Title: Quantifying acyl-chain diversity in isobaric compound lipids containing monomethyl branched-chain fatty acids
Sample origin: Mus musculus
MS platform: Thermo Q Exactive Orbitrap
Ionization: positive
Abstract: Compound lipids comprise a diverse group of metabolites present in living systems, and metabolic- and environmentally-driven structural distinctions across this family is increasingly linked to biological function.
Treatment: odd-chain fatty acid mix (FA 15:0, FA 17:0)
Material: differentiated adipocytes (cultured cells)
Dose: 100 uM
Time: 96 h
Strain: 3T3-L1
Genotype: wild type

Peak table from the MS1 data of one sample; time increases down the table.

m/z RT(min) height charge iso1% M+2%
429.2402 1.04 1.2e6 1 27 -
226.9514 1.04 6.4e5 - - -
338.3414 1.05 3.3e5 1 24 -
634.4524 1.05 5.8e5 1 36 -
590.4263 1.05 5.7e5 1 35 -
722.5053 1.05 5.3e5 1 32 -
678.4788 1.05 5.0e5 1 40 -
766.5324 1.05 3.7e5 1 46 -
610.6247 1.05 3.3e5 - - -
734.5680 1.07 3.0e6 1 36 8
746.5696 1.07 1.9e6 1 45 -
782.5691 1.07 1.6e6 1 49 -
730.5388 1.07 1.4e6 1 45 -
786.6007 1.07 1.3e6 1 47 -
788.6159 1.07 1.3e6 1 46 12
565.5666 1.07 1.2e6 1 42 -
748.5844 1.07 1.1e6 1 48 13
703.5749 1.07 1.1e6 1 41 13
537.5358 1.07 1.0e6 1 38 -
784.5843 1.07 9.0e5 1 41 -
774.6003 1.07 8.9e5 1 46 18
810.6004 1.07 8.1e5 1 48 -
808.5852 1.07 7.3e5 1 50 -
780.5535 1.07 7.2e5 1 48 -
546.3999 1.07 4.9e5 1 31 -
756.5533 1.07 4.3e5 1 40 -
593.5979 1.07 4.3e5 - - -
720.5540 1.07 4.2e5 1 45 -
638.6558 1.07 4.2e5 1 42 -
754.5368 1.07 3.9e5 - - -
706.5383 1.07 3.7e5 1 49 -
806.5698 1.07 3.5e5 1 45 -
502.3735 1.07 3.4e5 1 31 -
843.6830 1.07 3.4e5 - - -
812.6159 1.07 3.4e5 - - -
666.6868 1.07 3.3e5 1 49 -
792.7082 1.13 3.1e6 1 56 -
834.7552 1.13 3.0e6 1 53 -
864.8011 1.13 2.6e6 - - -
874.7859 1.13 2.5e6 1 61 -
